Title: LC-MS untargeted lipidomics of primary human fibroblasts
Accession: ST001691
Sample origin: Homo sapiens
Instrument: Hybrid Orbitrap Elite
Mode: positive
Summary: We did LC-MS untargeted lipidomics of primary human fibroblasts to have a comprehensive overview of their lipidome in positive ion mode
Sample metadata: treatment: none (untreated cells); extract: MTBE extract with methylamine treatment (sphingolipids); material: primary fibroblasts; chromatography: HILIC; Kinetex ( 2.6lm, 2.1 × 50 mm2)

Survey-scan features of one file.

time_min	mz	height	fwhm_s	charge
0.05	291.253	6.3e3	9	-
0.07	335.279	5.2e3	5	-
0.07	981.279	5.0e3	5	-
0.09	305.248	7.1e3	12	-
0.09	204.123	4.3e3	4	-
0.10	495.814	5.9e3	7	-
0.10	267.172	5.9e3	4	-
0.10	600.447	5.1e3	4	-
0.10	369.300	4.9e3	15	-
0.11	322.259	7.0e3	7	-
0.11	834.239	6.3e3	9	-
0.11	472.436	5.5e3	11	-
0.11	283.175	3.7e3	7	-
0.13	445.408	3.9e3	6	-
0.14	487.382	6.1e3	12	-
0.14	478.372	4.5e3	7	-
0.16	352.306	8.4e3	19	-
0.16	479.392	6.2e3	11	-
0.16	277.216	5.4e3	26	-
0.16	323.258	5.1e3	14	-
0.16	228.232	5.0e3	5	-
0.16	319.284	4.8e3	9	-
0.17	311.129	1.6e4	14	-
0.17	369.125	7.4e3	16	-
0.17	365.269	5.6e3	5	-
0.17	478.353	5.3e3	7	-
0.18	402.094	5.2e3	12	-
0.20	273.167	1.2e4	6	-
0.20	244.206	8.4e3	26	-
0.20	792.606	8.2e3	10	-
0.20	214.040	7.2e3	7	-
0.20	542.441	5.9e3	24	-
0.20	312.238	4.5e3	7	-
0.20	442.400	4.0e3	12	-
0.20	378.358	4.0e3	8	-
0.20	642.421	3.9e3	6	-
0.20	325.220	3.8e3	9	-
0.21	337.146	2.1e4	18	-
0.21	331.209	1.6e4	7	-
0.21	614.426	6.3e3	19	-
0.21	838.785	6.0e3	12	-
0.21	794.724	5.8e3	10	-
0.21	501.361	5.5e3	5	-
0.21	837.773	5.1e3	14	-
0.21	398.326	4.9e3	6	-
0.21	806.724	4.1e3	13	-
0.22	201.142	1.7e4	17	-
0.22	408.245	1.4e4	7	-
0.22	354.249	7.5e3	14	-
0.22	637.596	6.5e3	21	-
0.22	344.035	6.0e3	13	-
0.22	238.217	5.4e3	14	-
0.22	1146.328	4.5e3	10	-
0.22	684.614	3.9e3	12	-
0.24	231.067	2.3e4	8	-
0.24	283.098	1.6e4	10	-
0.24	399.068	9.5e3	13	-
0.24	626.426	5.7e3	16	-
0.24	443.356	5.4e3	21	-
0.24	355.284	4.5e3	8	-
0.25	304.300	7.4e3	21	-
0.25	485.403	5.5e3	7	-
0.25	498.342	5.5e3	7	-
0.25	455.348	4.9e3	11	-
0.25	521.772	4.5e3	13	-
0.25	229.143	3.5e3	7	-
0.27	490.337	6.3e3	10	-
0.27	582.436	6.2e3	23	-
0.28	299.222	7.3e3	17	-
0.28	450.341	6.8e3	10	-
0.28	586.395	5.9e3	15	-
0.28	493.408	5.8e3	15	-
0.28	472.399	5.1e3	12	-
0.28	586.431	4.6e3	10	-
0.28	903.821	4.0e3	5	-
0.29	398.363	5.9e3	12	-
0.29	602.426	4.4e3	6	-
0.29	499.382	4.3e3	7	-
0.31	371.279	6.5e3	20	-
0.31	820.739	6.2e3	18	-
0.31	878.818	5.9e3	8	-
0.31	217.162	5.0e3	7	-
0.31	284.295	4.3e3	7	-
0.32	640.442	6.6e3	17	-
0.32	290.284	5.7e3	7	-
0.32	290.269	4.9e3	7	-
0.32	723.513	4.3e3	11	-
0.33	393.291	9.0e3	10	-
0.33	413.290	7.6e3	7	-
0.33	902.817	6.6e3	15	-
0.33	400.097	6.2e3	7	-
0.33	656.437	5.9e3	8	-
0.33	588.410	5.3e3	4	-
0.33	864.802	5.1e3	7	-
0.33	521.439	4.0e3	7	-
0.35	350.327	1.0e4	6	-
0.35	277.201	9.7e3	22	-
0.35	291.253	5.1e3	10	-
0.35	526.431	5.0e3	21	-
0.35	344.228	4.4e3	12	-
0.35	334.332	3.8e3	4	-
0.36	612.447	8.7e3	15	-
0.36	876.802	8.5e3	10	-
0.36	207.159	5.4e3	17	-
0.36	261.149	4.7e3	10	-
0.36	346.259	4.5e3	6	-
0.38	566.570	7.1e3	13	-
0.38	271.227	6.9e3	21	-
0.38	626.463	5.7e3	12	-
0.38	668.473	5.7e3	9	-
0.38	228.232	5.6e3	12	-
0.38	388.270	4.9e3	12	-
0.38	209.201	4.6e3	6	-
0.38	413.266	4.5e3	3	-
0.39	249.206	9.0e3	35	-
0.39	342.264	7.6e3	35	-
0.39	452.394	6.6e3	25	-
0.39	417.377	6.4e3	21	-
0.39	301.141	6.0e3	7	-
0.39	389.345	5.8e3	9	-
0.39	907.261	5.1e3	6	-
0.39	226.123	4.8e3	8	-
0.39	457.372	4.8e3	16	-
0.39	445.408	4.7e3	10	-
0.39	458.420	4.7e3	5	-
0.39	496.816	4.4e3	12	-
0.40	364.342	7.3e3	20	-
0.40	560.379	5.9e3	4	-
0.40	235.154	4.9e3	6	-
0.40	540.447	4.6e3	5	-
0.40	455.348	4.3e3	7	-
0.42	547.399	8.1e3	23	-
0.42	751.562	6.1e3	14	-
0.42	656.582	5.8e3	9	-
0.42	642.458	5.7e3	14	-
0.42	226.180	5.3e3	6	-
0.42	529.393	4.9e3	18	-
0.43	407.206	9.9e3	21	-
0.43	612.181	8.0e3	9	-
0.43	328.285	7.0e3	12	-
0.43	233.071	6.2e3	38	-
0.43	640.615	5.7e3	7	-
0.43	372.223	5.0e3	7	-
0.43	451.814	4.8e3	14	-
0.43	356.316	4.3e3	6	-
0.44	479.392	7.3e3	14	-
0.44	495.814	6.9e3	17	-
0.44	225.196	6.8e3	8	-
0.44	572.415	6.6e3	17	-
0.44	441.332	6.2e3	29	-
0.44	339.160	5.5e3	7	-
0.44	427.305	5.5e3	7	-
0.44	570.458	5.5e3	3	-
0.44	228.269	5.1e3	16	-
0.44	337.274	4.8e3	5	-
0.44	484.384	4.5e3	7	-
0.46	372.274	7.8e3	25	-
0.46	296.207	6.8e3	7	-
0.46	431.384	5.6e3	14	-
0.46	908.258	5.5e3	14	-
0.46	514.337	4.5e3	5	-
0.46	806.724	4.2e3	5	-
0.47	496.421	7.8e3	12	-
0.47	385.295	5.9e3	24	-
0.47	515.377	4.5e3	5	-
0.49	393.291	7.9e3	7	-
0.49	686.200	5.6e3	8	-
0.49	521.772	5.5e3	6	-
0.49	432.332	5.1e3	7	-
0.49	878.816	4.3e3	7	-
0.50	244.191	9.3e3	10	-
0.50	206.243	9.2e3	14	-
0.50	209.201	5.5e3	4	-
0.50	369.264	5.2e3	17	-
0.50	864.802	4.6e3	6	-
0.51	554.441	7.4e3	25	-
0.51	626.463	7.0e3	7	-
0.51	442.389	5.9e3	13	-
0.51	340.212	5.4e3	5	-
0.51	398.363	5.0e3	13	-
0.53	397.295	8.5e3	8	-
0.53	530.405	6.9e3	5	-
0.53	335.279	5.8e3	22	-
0.53	325.237	5.2e3	11	-
0.53	444.295	5.0e3	12	-
0.53	346.031	4.8e3	7	-
0.54	612.410	6.6e3	13	-
0.54	373.219	5.8e3	8	-
0.54	501.398	5.1e3	9	-
0.54	446.311	4.5e3	10	-
0.54	313.127	4.2e3	7	-
0.55	400.378	1.5e4	44	-
0.55	396.314	1.3e4	17	-
0.55	295.212	6.8e3	29	-
0.55	332.999	5.2e3	12	-
0.55	600.410	5.0e3	16	-
0.57	374.063	9.1e3	14	-
0.57	495.815	7.4e3	8	-
0.57	568.420	6.7e3	12	-
0.57	234.185	6.4e3	6	-
0.57	228.232	5.6e3	7	-
0.58	306.134	8.3e3	7	-
0.58	383.279	7.9e3	6	-
0.58	326.254	7.3e3	12	-
0.58	393.291	6.5e3	5	-
0.58	473.366	4.5e3	16	-
0.59	269.211	6.2e3	5	-
0.59	459.351	5.9e3	7	-
0.59	363.172	5.9e3	24	-
0.61	413.362	7.5e3	33	-
0.61	526.838	6.3e3	8	-
0.61	493.408	6.0e3	7	-
0.61	357.264	5.7e3	20	-
0.61	301.141	5.3e3	9	-
0.61	640.442	5.1e3	7	-
0.61	281.211	4.5e3	7	-
0.61	387.330	3.6e3	4	-
0.62	584.473	6.1e3	5	-
0.64	612.447	7.3e3	5	-
0.64	488.358	6.6e3	15	-
0.64	433.331	5.5e3	9	-
0.64	654.457	4.8e3	7	-
0.65	637.596	7.7e3	7	-
0.65	363.253	6.8e3	6	-
0.65	248.237	6.3e3	6	-
0.65	558.399	6.3e3	8	-
0.65	582.592	4.1e3	5	-
0.65	252.997	3.5e3	7	-
0.66	368.264	7.3e3	22	-
0.66	512.822	4.9e3	5	-
0.66	344.279	4.4e3	3	-
0.68	794.723	9.1e3	4	-
0.69	1425.392	2.4e4	3	-
0.69	879.821	2.3e4	2	-
0.69	836.770	2.2e4	3	-
0.69	1170.343	2.2e4	2	-
0.69	1097.322	2.2e4	2	-
0.69	799.248	2.1e4	3	-
0.69	1498.412	1.8e4	4	-
0.69	822.755	1.7e4	4	-
0.69	808.739	1.2e4	6	-
0.69	820.739	1.1e4	3	-
0.69	834.755	9.7e3	5	-
0.70	1573.431	2.0e4	2	-
0.70	792.606	2.0e4	2	-
0.70	1059.275	1.9e4	4	-
0.70	1428.391	1.6e4	3	-
0.70	607.389	1.6e4	5	-
0.70	999.290	1.3e4	3	-
0.72	685.416	2.2e4	3	-
0.72	849.534	1.7e4	3	-
0.73	388.269	1.5e4	6	-
0.73	327.289	1.5e4	3	-
0.73	355.070	1.2e4	3	-
0.73	608.393	1.1e4	3	-
0.75	311.258	2.3e4	4	-
0.75	360.238	2.1e4	3	-
0.75	325.274	2.0e4	3	-
0.75	416.301	1.6e4	8	-
0.75	418.316	1.5e4	3	-
0.76	423.238	2.0e4	3	-
0.76	456.332	1.9e4	5	-
0.76	514.301	1.9e4	3	-
0.76	305.248	1.5e4	12	-
0.76	437.253	1.2e4	3	-
0.77	299.258	2.2e4	11	-
0.77	291.232	1.8e4	4	-
0.81	354.348	2.1e4	5	-
0.81	315.268	1.4e4	4	-
0.83	328.332	2.5e4	4	-
0.83	206.242	2.0e4	5	-
0.83	575.550	1.8e4	4	-
0.83	290.248	1.5e4	3	-
0.83	343.368	1.3e4	4	-
0.83	576.498	1.2e4	4	-
0.84	307.274	2.5e4	2	-
0.84	240.232	2.4e4	3	-
0.84	333.300	2.3e4	6	-
0.84	265.253	2.2e4	3	-
0.84	244.154	2.2e4	7	-
0.84	226.217	2.1e4	7	-
0.84	282.275	1.9e4	3	-
0.84	368.327	1.8e4	3	-
0.84	364.342	9.1e3	6	-
0.86	311.258	2.2e4	5	-
0.86	234.149	1.6e4	7	-
0.86	336.311	1.6e4	5	-
0.86	565.530	1.5e4	4	-
0.87	338.269	2.4e4	7	-
0.87	589.493	1.3e4	5	-
0.87	253.216	1.3e4	5	-
0.87	605.561	1.2e4	5	-
0.87	567.509	1.2e4	6	-
0.87	453.223	8.0e3	4	-
0.87	258.207	7.9e3	6	-
0.88	237.160	1.5e4	5	-
0.88	311.185	1.4e4	7	-
0.88	251.201	1.3e4	7	-
0.88	227.128	1.1e4	3	-
0.88	207.174	1.1e4	8	-
0.90	300.280	2.4e4	7	-
0.90	616.510	1.9e4	6	-
0.90	575.514	1.8e4	6	-
0.90	457.841	1.6e4	5	-
0.90	605.488	1.4e4	5	-
0.90	209.154	1.3e4	7	-
0.90	633.518	9.5e3	10	-
0.90	207.138	8.8e3	4	-
0.91	399.394	2.4e4	7	-
0.91	296.268	1.9e4	6	-
0.91	280.250	1.8e4	8	-
0.91	280.278	1.8e4	8	-
0.91	280.280	1.6e4	6	-
0.91	291.253	1.4e4	7	-
0.91	364.282	1.3e4	10	-
0.91	366.275	1.2e4	7	-
0.91	217.195	1.1e4	7	-
0.91	386.338	1.0e4	7	-
0.91	324.253	9.5e3	16	-
0.91	227.164	9.5e3	10	-
0.91	237.185	9.4e3	5	-
0.91	413.410	9.0e3	6	-
0.91	281.036	6.2e3	4	-
0.92	280.249	1.8e4	7	-
0.92	397.379	1.4e4	6	-
0.92	278.244	1.4e4	7	-
0.92	631.502	1.2e4	8	-
0.92	335.269	1.2e4	12	-
0.92	515.420	1.1e4	12	-
0.92	352.296	1.0e4	7	-
0.92	315.301	9.7e3	8	-
0.92	329.316	8.3e3	5	-
0.92	249.221	7.8e3	8	-
0.94	280.275	2.2e4	7	-
0.94	321.254	2.0e4	13	-
0.94	259.206	1.9e4	14	-
0.94	323.277	1.3e4	10	-
0.94	322.201	1.2e4	7	-
0.94	358.306	1.0e4	25	-
0.94	960.721	8.4e3	7	-
0.94	400.353	7.8e3	7	-
0.94	529.312	7.8e3	3	-
0.95	324.217	2.2e4	13	-
0.95	491.636	1.6e4	3	-
0.95	350.230	1.5e4	17	-
0.95	373.325	1.3e4	10	-
0.95	262.253	9.2e3	6	-
0.95	465.405	8.8e3	9	-
0.95	243.207	8.5e3	7	-
0.95	493.436	6.2e3	4	-
0.96	247.154	1.1e4	6	-
0.96	301.293	9.6e3	7	-
0.96	489.319	7.8e3	5	-
0.96	300.253	7.4e3	7	-
0.96	287.278	6.5e3	8	-
0.98	281.261	2.1e4	9	-
0.98	627.530	1.7e4	17	1
0.98	397.342	1.0e4	12	-
0.98	284.222	7.7e3	14	-
0.98	613.552	6.8e3	7	-
0.98	268.191	6.6e3	8	-
0.99	287.269	2.2e4	7	-
0.99	279.170	1.8e4	7	-
0.99	372.238	1.7e4	5	-
0.99	207.123	1.7e4	8	-
0.99	386.346	1.5e4	9	-
0.99	258.218	1.1e4	6	-
0.99	451.389	1.1e4	10	-
0.99	251.164	9.8e3	12	-
0.99	377.194	8.8e3	3	-
0.99	479.421	8.4e3	6	-
0.99	442.316	7.4e3	9	-
0.99	382.306	6.9e3	8	-
0.99	317.316	6.5e3	4	-
0.99	429.369	5.9e3	12	-
1.01	311.129	1.5e4	7	-
1.01	356.280	1.4e4	15	-
1.01	301.285	1.1e4	8	-
1.01	266.196	1.1e4	7	-
1.01	244.227	1.0e4	7	-
1.01	266.212	1.0e4	31	-
1.01	229.191	9.6e3	7	-
1.01	307.238	8.7e3	12	-
1.01	413.374	8.5e3	9	-
1.01	304.264	6.6e3	9	-
1.01	500.394	6.6e3	9	-
1.01	664.457	6.5e3	7	-
1.01	229.180	6.3e3	5	-
1.02	306.206	2.0e4	17	-
1.02	278.220	1.7e4	9	-
1.02	228.160	1.6e4	8	-
1.02	265.201	1.5e4	7	-
1.02	224.186	1.3e4	6	-
1.02	415.389	1.2e4	16	-
1.02	369.275	1.2e4	9	-
1.02	244.202	1.1e4	6	-
1.02	214.144	1.1e4	8	-
1.02	215.175	1.1e4	9	-
1.02	286.238	1.1e4	11	-
1.02	285.217	9.9e3	7	-
